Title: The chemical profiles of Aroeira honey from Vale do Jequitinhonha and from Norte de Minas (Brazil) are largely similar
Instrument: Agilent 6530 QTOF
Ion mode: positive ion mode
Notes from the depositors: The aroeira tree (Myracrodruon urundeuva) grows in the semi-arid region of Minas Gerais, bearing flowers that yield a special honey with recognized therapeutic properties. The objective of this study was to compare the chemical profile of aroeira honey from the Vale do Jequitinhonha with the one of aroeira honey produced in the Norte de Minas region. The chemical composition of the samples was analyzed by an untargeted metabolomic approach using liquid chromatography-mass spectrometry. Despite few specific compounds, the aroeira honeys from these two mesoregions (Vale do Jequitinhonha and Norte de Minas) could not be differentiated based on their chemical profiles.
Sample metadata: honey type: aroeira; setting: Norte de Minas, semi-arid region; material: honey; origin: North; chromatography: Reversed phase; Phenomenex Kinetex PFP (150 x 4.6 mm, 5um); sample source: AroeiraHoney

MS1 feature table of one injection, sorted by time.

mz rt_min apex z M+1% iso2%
369.145 10.72 3.4e3 - - -
265.054 10.72 2.7e3 - - -
135.079 10.72 2.1e3 - - -
453.084 10.72 2.0e3 - - -
123.079 10.72 1.7e3 - - -
220.097 10.72 1.7e3 - - -
347.200 10.72 1.2e3 - - -
564.365 10.72 1.2e3 - - -
257.018 10.72 1.1e3 - - -
174.092 10.72 1.1e3 - - -
103.054 10.72 1.0e3 - - -
351.131 10.72 9.7e2 - - -
251.001 10.72 9.6e2 - - -
223.005 10.73 4.2e3 - - -
105.069 10.73 4.0e3 - - -
151.075 10.73 4.0e3 - - -
329.172 10.73 2.5e3 - - -
161.060 10.73 2.2e3 - - -
333.005 10.73 1.6e3 - - -
292.987 10.73 1.5e3 - - -
107.050 10.73 1.2e3 - - -
111.087 10.73 1.1e3 - - -
391.131 10.73 1.1e3 - - -
295.171 10.73 1.0e3 - - -
286.979 10.73 9.9e2 - - -
190.050 10.73 9.6e2 - - -
414.270 10.74 2.2e3 - - -
108.057 10.74 1.1e3 - - -
346.129 10.74 1.1e3 - - -
255.027 10.74 1.0e3 - - -
127.038 10.74 9.6e2 - - -
111.092 10.75 1.0e3 - - -
230.078 10.75 9.6e2 - - -
148.075 10.75 2.4e3 - - -
261.126 10.75 1.6e3 - - -
371.129 10.75 1.5e3 - - -
345.153 10.75 1.3e3 - - -
313.177 10.75 1.1e3 - - -
285.126 10.76 1.9e3 - - -
223.094 10.76 1.7e3 - - -
126.967 10.76 1.4e3 - - -
273.179 10.76 1.1e3 - - -
158.060 10.77 4.0e3 - - -
267.113 10.77 2.7e3 - - -
176.070 10.77 2.4e3 - - -
373.183 10.77 2.3e3 - - -
318.161 10.77 1.6e3 - - -
280.097 10.77 1.2e3 - - -
369.062 10.77 1.0e3 - - -
363.132 10.78 2.4e3 1 36 -
214.017 10.78 1.6e3 - - -
144.100 10.78 1.1e3 - - -
198.053 10.78 1.1e3 - - -
211.027 10.78 9.5e2 - - -
118.065 10.79 3.9e3 - - -
165.054 10.79 2.0e3 - - -
138.099 10.80 9.8e2 - - -
145.075 10.81 2.2e3 - - -
179.070 10.81 2.2e3 - - -
399.142 10.81 1.3e3 - - -
245.078 10.81 1.1e3 - - -
295.192 10.81 9.5e2 - - -
150.090 10.82 3.2e3 - - -
317.119 10.82 1.5e3 - - -
209.115 10.83 4.3e3 1 25 -
187.111 10.83 1.8e3 - - -
119.085 10.83 1.5e3 - - -
109.028 10.83 1.2e3 - - -
109.073 10.83 1.1e3 - - -
146.060 10.83 1.1e3 - - -
127.024 10.83 9.7e2 - - -
111.082 10.84 3.3e3 - - -
307.086 10.84 2.3e3 - - -
170.994 10.84 1.6e3 - - -
353.155 10.84 1.4e3 - - -
181.121 10.84 1.3e3 - - -
162.110 10.84 1.1e3 - - -
163.112 10.85 2.2e3 - - -
177.127 10.85 1.9e3 - - -
137.096 10.85 1.9e3 - - -
139.075 10.85 1.8e3 - - -
271.152 10.85 1.4e3 - - -
150.128 10.85 1.4e3 - - -
308.089 10.85 1.3e3 - - -
135.116 10.86 1.8e3 - - -
943.993 10.86 1.3e3 - - -
152.983 10.86 1.3e3 - - -
501.192 10.86 1.1e3 - - -
201.125 10.86 1.0e3 - - -
400.216 10.86 1.0e3 - - -
438.240 10.86 9.9e2 - - -
137.964 10.86 1.3e3 - - -
303.149 10.86 1.1e3 - - -
401.115 10.86 1.0e3 - - -
217.107 10.88 1.5e3 - - -
170.998 10.88 1.4e3 - - -
275.141 10.88 1.3e3 - - -
361.147 10.88 1.1e3 - - -
213.043 10.88 1.0e3 - - -
279.159 10.89 1.7e3 - - -
331.140 10.89 1.5e3 - - -
345.152 10.89 1.4e3 - - -
441.802 10.89 1.3e3 - - -
363.112 10.89 1.1e3 - - -
372.217 10.89 1.1e3 - - -
195.102 10.89 1.0e3 - - -
352.211 10.90 3.0e3 - - -
265.103 10.90 1.9e3 - - -
356.177 10.90 1.4e3 - - -
275.135 10.90 1.2e3 - - -
253.104 10.91 2.2e3 - - -
439.185 10.91 1.5e3 1 35 -
409.089 10.91 1.3e3 - - -
195.100 10.91 1.3e3 - - -
268.063 10.91 1.2e3 - - -
289.124 10.91 1.0e3 - - -
125.096 10.91 1.0e3 - - -
175.005 10.91 1.5e3 - - -
257.068 10.91 1.2e3 - - -
149.094 10.91 1.1e3 - - -
313.175 10.91 9.9e2 - - -
281.096 10.91 9.9e2 - - -
427.100 10.92 3.4e3 - - -
240.943 10.92 2.7e3 - - -
333.154 10.92 2.6e3 - - -
186.148 10.92 1.9e3 - - -
357.186 10.92 1.8e3 - - -
504.301 10.92 1.5e3 - - -
305.153 10.92 1.1e3 - - -
289.090 10.92 9.8e2 - - -
363.169 10.93 1.6e3 - - -
399.147 10.93 1.3e3 - - -
347.204 10.94 3.2e3 1 30 -
112.956 10.94 1.6e3 - - -
348.122 10.94 1.4e3 - - -
216.122 10.94 1.0e3 - - -
122.129 10.94 9.9e2 - - -
613.340 10.95 4.3e3 1 40 -
318.164 10.95 2.7e3 - - -
261.129 10.95 1.4e3 - - -
351.095 10.96 3.6e3 - - -
326.147 10.96 2.5e3 - - -
327.146 10.96 2.0e3 - - -
283.112 10.96 1.5e3 - - -
167.106 10.96 1.5e3 - - -
309.129 10.96 1.5e3 - - -
377.142 10.96 1.0e3 - - -
161.096 10.96 9.9e2 - - -
325.104 10.97 3.1e3 - - -
193.049 10.97 1.4e3 - - -
335.140 10.97 1.3e3 - - -
360.178 10.97 1.2e3 - - -
357.191 10.97 1.2e3 - - -
262.106 10.97 1.0e3 - - -
389.151 10.97 1.0e3 - - -
282.112 10.97 9.8e2 - - -
221.115 10.97 9.6e2 - - -
365.105 10.97 1.9e3 - - -
233.118 10.97 1.8e3 - - -
369.151 10.97 1.6e3 - - -
344.134 10.97 1.5e3 - - -
376.085 10.97 1.4e3 - - -
159.081 10.97 1.2e3 - - -
215.125 10.97 1.2e3 - - -
287.148 10.97 1.1e3 - - -
241.069 10.98 1.7e3 - - -
205.084 10.98 1.6e3 - - -
111.044 10.98 1.2e3 - - -
293.129 10.98 1.2e3 - - -
373.181 10.98 1.1e3 - - -
194.118 10.98 1.0e3 - - -
179.108 10.98 1.0e3 - - -
219.098 10.98 9.6e2 - - -
371.035 10.98 9.5e2 - - -
256.108 10.99 1.9e3 - - -
120.080 10.99 1.4e3 - - -
267.109 10.99 1.4e3 - - -
135.080 10.99 1.3e3 - - -
175.115 10.99 1.2e3 - - -
203.108 10.99 1.1e3 - - -
109.068 11.00 1.4e3 - - -
453.342 11.00 1.2e3 - - -
369.061 11.00 1.1e3 - - -
475.325 11.00 1.1e3 - - -
147.079 11.00 1.0e3 - - -
187.113 11.00 1.0e3 - - -
265.022 11.01 1.8e3 - - -
321.130 11.02 2.7e3 - - -
239.088 11.02 1.3e3 - - -
447.795 11.02 1.2e3 - - -
278.138 11.02 9.7e2 - - -
247.129 11.02 2.7e3 - - -
144.044 11.02 1.7e3 - - -
293.133 11.02 1.3e3 - - -
313.176 11.02 1.0e3 - - -
279.120 11.02 9.8e2 - - -
384.195 11.02 9.8e2 - - -
247.132 11.03 2.3e3 - - -
149.057 11.03 2.3e3 - - -
348.082 11.03 1.2e3 - - -
